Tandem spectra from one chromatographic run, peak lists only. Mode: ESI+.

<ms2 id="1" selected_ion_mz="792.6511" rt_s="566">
<mz>99.0847 164.9260 171.1404 255.2343 256.2462 259.1534 267.2272 273.2024 281.2478 282.2500 283.2641 291.2308 295.2717 313.2248 317.1954 319.7319 380.8414 399.8657 488.7664 541.3045 622.6492 723.4258 774.4329 788.5374 789.2130 790.5204 790.6501 792.6498</mz>
<int>49 34 33 33 32 37 36 40 100 61 30 41 37 46 30 38 34 31 33 36 41 31 42 44 34 31 40 89</int>
</ms2>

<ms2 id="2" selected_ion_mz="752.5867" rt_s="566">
<mz>101.0894 171.1335 186.1288 187.1283 199.1659 213.1894 227.2011 242.2219 255.2299 264.1957 283.2589 285.8213 320.8526 360.8253 367.3649 401.2622 452.7188 511.3255 537.3388 604.4255 605.3790 677.6810 716.4595 747.7796 749.4712 749.5339 750.0264 752.5964</mz>
<int>59 40 66 42 69 54 100 45 55 41 81 47 40 46 40 42 44 53 43 50 40 55 44 43 47 60 51 52</int>
</ms2>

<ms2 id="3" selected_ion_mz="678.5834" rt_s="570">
<mz>97.1011 142.9366 185.1319 190.8915 216.9207 227.1978 228.2045 233.1744 241.2203 242.2086 247.9731 255.2248 256.2459 269.9000 281.2418 283.2658 311.2187 314.0765 342.7737 365.7622 369.7881 408.7632 409.2537 414.1749 449.3662 511.7297 663.4518 675.5241</mz>
<int>31 34 41 31 30 28 28 45 27 29 30 100 33 25 29 49 30 35 29 28 29 31 29 34 29 25 27 30</int>
</ms2>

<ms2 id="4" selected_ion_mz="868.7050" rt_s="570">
<mz>89.0604 117.0921 132.9865 133.0896 139.1474 175.9493 200.9413 226.9509 227.1932 232.0859 255.2321 256.2346 269.2455 270.2463 283.2595 289.1974 302.7999 311.2538 362.9277 367.0218 392.1236 413.7502 567.4249 702.4799 794.5492 826.3251 866.6566 868.7174</mz>
<int>46 38 46 45 44 38 34 53 37 33 59 36 67 37 100 38 47 42 64 35 40 37 37 43 36 36 47 87</int>
</ms2>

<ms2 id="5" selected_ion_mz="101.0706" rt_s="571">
<mz>101.0706</mz>
<int>100</int>
</ms2>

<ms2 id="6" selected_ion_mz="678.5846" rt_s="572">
<mz>99.0848 115.0740 125.0928 184.8971 208.1402 251.0635 255.2253 257.1765 259.0929 281.2424 283.2550 284.8224 311.2860 347.7708 378.2083 390.8146 392.2307 405.1427 405.2508 473.7304 479.3416 504.3732 514.3784 547.3578 606.5002 675.4325 676.4662 678.5853</mz>
<int>73 63 62 66 60 71 77 76 64 65 72 70 77 60 98 59 73 59 59 59 63 67 60 78 63 69 70 100</int>
</ms2>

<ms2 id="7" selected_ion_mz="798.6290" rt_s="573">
<mz>90.9744 107.0863 131.0680 133.0876 190.8947 195.1174 201.1390 269.2511 330.2108 348.9136 351.8086 365.3297 367.3586 368.3578 388.7816 455.4009 472.7920 487.6952 538.3584 600.3717 610.3055 696.5035 714.0521 794.7751 795.5874 796.5247 796.5954 798.6317</mz>
<int>22 18 22 24 35 24 29 18 21 31 22 19 100 44 17 20 24 17 21 22 20 20 26 24 49 21 34 63</int>
</ms2>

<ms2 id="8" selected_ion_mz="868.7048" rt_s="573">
<mz>163.0322 226.9484 227.2024 255.2289 255.2340 267.2254 269.2461 271.2610 275.9600 283.2568 284.2677 362.8376 366.7789 377.2386 391.2589 396.9141 459.2440 577.4525 666.5856 699.6129 751.6616 753.5049 768.5148 773.7979 821.4197 864.2750 865.6168 868.7119</mz>
<int>31 26 28 26 38 42 48 26 26 38 27 29 26 35 28 36 27 26 34 37 30 28 29 27 26 28 32 100</int>
</ms2>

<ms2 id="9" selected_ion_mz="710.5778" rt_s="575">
<mz>89.0733 167.1088 175.1335 184.9731 206.8920 216.9201 218.9083 255.0581 263.8057 302.8253 311.2901 367.3564 367.4346 368.3703 377.3512 382.8547 518.3049 545.4350 549.4025 574.4620 600.4360 609.3737 621.4363 646.4923 691.5937 693.5511 695.4557 710.5785</mz>
<int>19 13 18 18 13 15 13 19 17 13 17 100 18 21 18 15 13 14 14 14 14 18 14 13 13 23 19 65</int>
</ms2>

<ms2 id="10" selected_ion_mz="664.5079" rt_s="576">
<mz>76.0212 101.0955 115.1073 168.0430 173.1559 181.9520 203.1603 214.1642 226.9488 231.1868 243.1796 252.1708 283.2618 292.7297 326.8819 327.2018 339.2457 367.1831 367.3569 368.3620 389.2763 396.3446 442.8262 521.3961 601.4410 649.5441 658.4916 664.5009</mz>
<int>20 18 75 22 24 18 18 19 39 27 18 17 30 17 25 17 20 18 100 39 18 18 17 17 17 40 22 24</int>
</ms2>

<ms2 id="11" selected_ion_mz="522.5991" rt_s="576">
<mz>131.0523 131.0728 133.0787 139.9464 163.0807 164.0799 190.8963 208.9042 217.9299 226.9456 227.9532 247.2389 255.1788 264.8690 270.2425 272.3200 284.8080 311.8866 323.2924 340.3597 346.8896 352.8951 366.7299 381.3283 396.8553 481.3510 520.5884 522.5922</mz>
<int>10 13 11 18 13 12 12 9 9 11 11 11 10 10 13 10 11 10 10 12 9 10 9 10 12 9 10 100</int>
</ms2>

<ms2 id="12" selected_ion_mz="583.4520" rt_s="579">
<mz>89.0581 101.0954 113.0908 123.1085 158.9534 161.0759 165.9258 179.1867 184.8834 191.0538 208.9152 222.9114 228.9562 250.9248 250.9909 283.2796 284.8242 300.2011 328.8644 332.2909 346.8666 408.8281 472.6965 483.3102 505.3377 535.4053 548.4697 583.4534</mz>
<int>16 12 12 13 11 14 15 15 13 12 15 12 11 12 13 11 11 13 11 14 11 12 11 12 11 16 20 100</int>
</ms2>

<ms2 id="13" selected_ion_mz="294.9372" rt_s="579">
<mz>82.9439 90.9775 135.0372 158.9588 201.1192 208.8981 226.9513 266.1188 279.1825 279.2124 280.2198 283.1425 292.9605</mz>
<int>36 84 25 27 19 25 100 21 20 32 33 16 17</int>
</ms2>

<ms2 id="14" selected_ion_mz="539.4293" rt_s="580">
<mz>87.0583 165.9054 182.0938 184.8818 200.9442 208.9109 225.8835 228.1509 238.9075 269.2477 273.9425 284.3347 298.3519 310.1436 343.7747 344.8777 358.9024 394.8058 395.3037 430.8840 446.0818 471.8111 511.3755 536.6215 537.2518 537.5236 537.6102 539.4296</mz>
<int>42 47 39 43 39 34 35 57 44 45 38 42 56 37 50 34 40 40 38 43 58 45 42 65 39 33 91 100</int>
</ms2>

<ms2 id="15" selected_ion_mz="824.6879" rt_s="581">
<mz>89.0584 93.0571 148.9362 190.0173 190.8952 200.9536 216.9209 227.1955 228.9751 255.2310 256.2335 258.8858 259.0009 269.2465 277.0847 284.8185 298.8570 365.1424 370.8115 461.6812 480.3534 488.7787 551.3668 564.7744 672.7043 821.5877 822.6326 824.6805</mz>
<int>14 19 13 13 15 14 25 18 18 100 16 13 16 18 15 24 13 16 14 14 15 17 18 14 17 13 14 66</int>
</ms2>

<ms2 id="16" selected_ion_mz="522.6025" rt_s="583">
<mz>90.9787 140.0669 184.8900 188.1016 190.8949 191.9160 208.9165 209.9078 216.9246 226.8508 237.2341 243.1618 250.2514 252.8762 269.8596 284.8024 298.3389 312.9278 342.7785 367.1578 381.3243 382.7784 387.7612 412.7591 451.7875 506.3199 520.5823 522.5967</mz>
<int>12 18 28 21 12 13 13 14 18 13 14 17 15 16 16 12 22 13 26 11 15 17 11 16 12 12 13 100</int>
</ms2>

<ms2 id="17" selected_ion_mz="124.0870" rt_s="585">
<mz>74.9159 124.0862</mz>
<int>4 100</int>
</ms2>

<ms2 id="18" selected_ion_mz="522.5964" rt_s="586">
<mz>85.0979 148.9311 158.9614 181.9520 184.0658 184.8947 188.9088 190.8992 215.9973 216.9186 216.9509 252.8816 268.2999 269.3135 296.3223 299.3518 305.9797 347.9346 367.1337 385.8909 388.8489 421.6705 442.0443 479.4208 486.6956 507.3878 520.4070 522.5989</mz>
<int>18 15 14 14 19 13 16 17 16 47 15 13 14 16 13 14 20 13 16 14 16 13 17 15 12 15 13 100</int>
</ms2>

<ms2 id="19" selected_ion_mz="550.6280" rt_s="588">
<mz>80.9483 95.0075 109.1013 149.1297 200.9528 214.1658 218.0497 267.0209 268.3056 271.1559 297.3318 298.7836 300.3560 308.9122 332.1459 342.8646 349.2698 408.2775 417.8083 428.7364 441.7756 447.6952 464.6613 485.4319 534.2787 540.5001 548.6061 550.6271</mz>
<int>19 13 16 17 14 12 16 12 12 14 12 12 12 18 16 16 12 16 14 13 16 23 15 12 13 19 43 100</int>
</ms2>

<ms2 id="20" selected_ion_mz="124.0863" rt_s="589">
<mz>96.0508 124.0865</mz>
<int>7 100</int>
</ms2>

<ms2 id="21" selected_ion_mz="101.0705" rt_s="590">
<mz>101.0709</mz>
<int>100</int>
</ms2>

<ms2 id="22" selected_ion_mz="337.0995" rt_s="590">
<mz>82.9419 200.9502 268.9700 278.8896 292.2288 335.2394 337.1045</mz>
<int>41 27 21 20 35 22 100</int>
</ms2>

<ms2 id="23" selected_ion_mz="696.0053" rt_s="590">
<mz>101.0933 159.1362 173.1558 174.1476 175.0321 187.0981 226.9472 227.2010 231.2009 234.1696 243.1741 261.1411 270.2267 307.1951 310.2199 327.7508 330.2379 348.2261 545.4095 549.3490 561.3890 562.3739 627.6937 676.5370 678.6328 693.3992 693.5396 695.9963</mz>
<int>52 48 100 59 47 52 89 67 52 54 58 69 52 59 56 56 50 61 48 49 50 53 52 54 48 54 48 64</int>
</ms2>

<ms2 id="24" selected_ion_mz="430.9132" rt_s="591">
<mz>80.9410 90.9763 90.9915 158.9617 158.9811 218.9285 226.9506 227.9257 294.9319 305.8697 318.8691 357.8073 362.9318 376.0617 384.8950 415.2485 428.3252 429.2350 429.3215</mz>
<int>27 100 25 42 23 26 92 12 35 37 25 26 44 16 34 30 18 21 21</int>
</ms2>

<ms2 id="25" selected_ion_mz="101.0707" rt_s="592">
<mz>101.0037 101.0698 101.0902</mz>
<int>14 100 16</int>
</ms2>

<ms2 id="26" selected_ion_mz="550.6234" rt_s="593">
<mz>101.0776 158.9612 182.8862 188.9415 190.9223 203.9060 217.0707 226.9488 241.2581 280.8761 282.9723 285.8018 296.3391 298.3469 299.1898 299.3480 320.9174 338.1003 339.8682 382.4150 409.2269 462.8386 529.3699 532.4847 544.4554 547.3631 548.6043 550.6282</mz>
<int>14 18 20 15 16 16 18 14 14 14 16 17 14 43 14 16 17 14 13 13 15 14 19 14 18 16 22 100</int>
</ms2>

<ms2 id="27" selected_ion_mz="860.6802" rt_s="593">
<mz>93.0665 117.0883 133.0901 175.1465 216.9213 218.9140 220.2072 226.9496 227.9530 237.2269 250.2203 252.8878 253.1995 281.2459 282.2478 283.2566 294.8728 309.2833 352.8090 390.7875 428.3340 529.3424 556.7750 616.7369 698.3784 730.6143 813.5992 860.6919</mz>
<int>14 15 21 17 23 24 15 22 17 14 14 18 18 100 16 15 17 15 31 15 17 13 16 14 15 15 18 21</int>
</ms2>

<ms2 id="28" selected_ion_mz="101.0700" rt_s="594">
<mz>101.0717 101.0917 101.1236 101.2736 101.4357</mz>
<int>100 38 5 9 6</int>
</ms2>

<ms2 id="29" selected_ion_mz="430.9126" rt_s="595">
<mz>90.9764 104.0128 158.8561 158.9629 159.9630 184.8839 220.9396 226.9502 227.9541 228.1033 228.9147 228.9839 244.9654 250.8813 252.8817 256.0242 294.9414 296.8735 314.8463 345.1701 362.9235 366.2505 385.2117 388.8646 427.2940 429.3265</mz>
<int>61 23 7 45 12 14 20 100 46 7 14 29 16 11 18 7 37 11 5 11 19 20 14 9 14 17</int>
</ms2>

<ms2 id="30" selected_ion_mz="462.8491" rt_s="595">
<mz>90.9777 91.1244 120.9829 158.9655 159.9630 173.9857 185.8963 220.8716 223.2712 226.9492 230.0470 252.9386 268.9548 295.2624 326.8962 393.2085 397.8976 416.7212 460.2679</mz>
<int>44 19 17 15 11 25 9 4 10 100 24 21 20 19 20 15 17 20 14</int>
</ms2>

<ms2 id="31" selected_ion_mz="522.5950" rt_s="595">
<mz>124.0834 158.9689 184.8920 185.8881 202.8997 216.9232 218.9348 226.9458 226.9698 252.8730 254.8899 270.3030 283.1766 298.3448 318.8661 320.8572 331.1657 352.9026 354.2895 381.3238 411.8938 433.8073 453.1476 456.8322 479.3904 506.5195 516.3697 522.6003</mz>
<int>17 26 16 24 14 18 19 17 26 25 19 16 23 14 13 16 14 15 14 22 15 17 15 17 23 18 21 100</int>
</ms2>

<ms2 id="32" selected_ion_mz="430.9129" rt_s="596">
<mz>90.9759 91.9840 140.0636 158.9620 165.9078 174.0534 182.8939 213.0994 226.9511 227.0051 227.9592 294.9384 295.9348 295.9656 347.1812 362.7993 362.8312 362.9232 428.4401 429.2387</mz>
<int>13 12 14 65 12 18 14 20 100 25 13 18 12 6 12 12 21 13 16 15</int>
</ms2>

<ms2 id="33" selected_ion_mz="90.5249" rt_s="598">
<mz>79.0177 87.9656 88.0224 89.0016 89.0147</mz>
<int>17 7 100 8 5</int>
</ms2>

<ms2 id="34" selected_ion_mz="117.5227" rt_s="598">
<mz>98.0090 100.0227 115.9719</mz>
<int>71 54 100</int>
</ms2>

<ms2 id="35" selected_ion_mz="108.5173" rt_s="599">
<mz>76.9999 81.9366 87.0015 88.0235 88.9454 89.0054 89.9589 90.9484 96.0080 96.9550 97.0070 98.0142 99.0130 100.0328 100.9195 105.0143 105.0510</mz>
<int>32 22 51 34 30 26 40 50 57 23 29 100 29 12 19 63 14</int>
</ms2>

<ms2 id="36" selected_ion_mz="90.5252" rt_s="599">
<mz>79.0171 87.0007 88.0011 88.0214 88.0982 88.9998 89.0205</mz>
<int>52 24 18 100 9 22 20</int>
</ms2>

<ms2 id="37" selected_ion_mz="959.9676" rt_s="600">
<mz>169.1161 485.5805 504.0554 512.7962 562.7656 572.0088 651.6916 692.6408 706.7809 777.5891 783.5876 799.6232 828.1264 832.5430 843.6273 848.9884 851.6550 853.2221 868.4746 876.6252 888.4426 892.0668 892.4171 896.9482 904.4716 958.0093 959.9559 959.9810</mz>
<int>17 25 13 22 17 11 24 29 30 12 36 26 25 24 24 23 14 25 18 28 21 20 30 18 20 19 78 100</int>
</ms2>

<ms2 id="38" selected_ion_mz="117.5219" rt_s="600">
<mz>78.0958 82.0176 99.9493 110.0168 113.0188</mz>
<int>85 68 89 100 58</int>
</ms2>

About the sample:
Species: Homo sapiens
Mass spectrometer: maXis
Run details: treatment: no beauty products; material: skin swab, Face; clinical group: healthy; time: week 1.5; method: C18 positive ESI, maXis Q-TOF
Study: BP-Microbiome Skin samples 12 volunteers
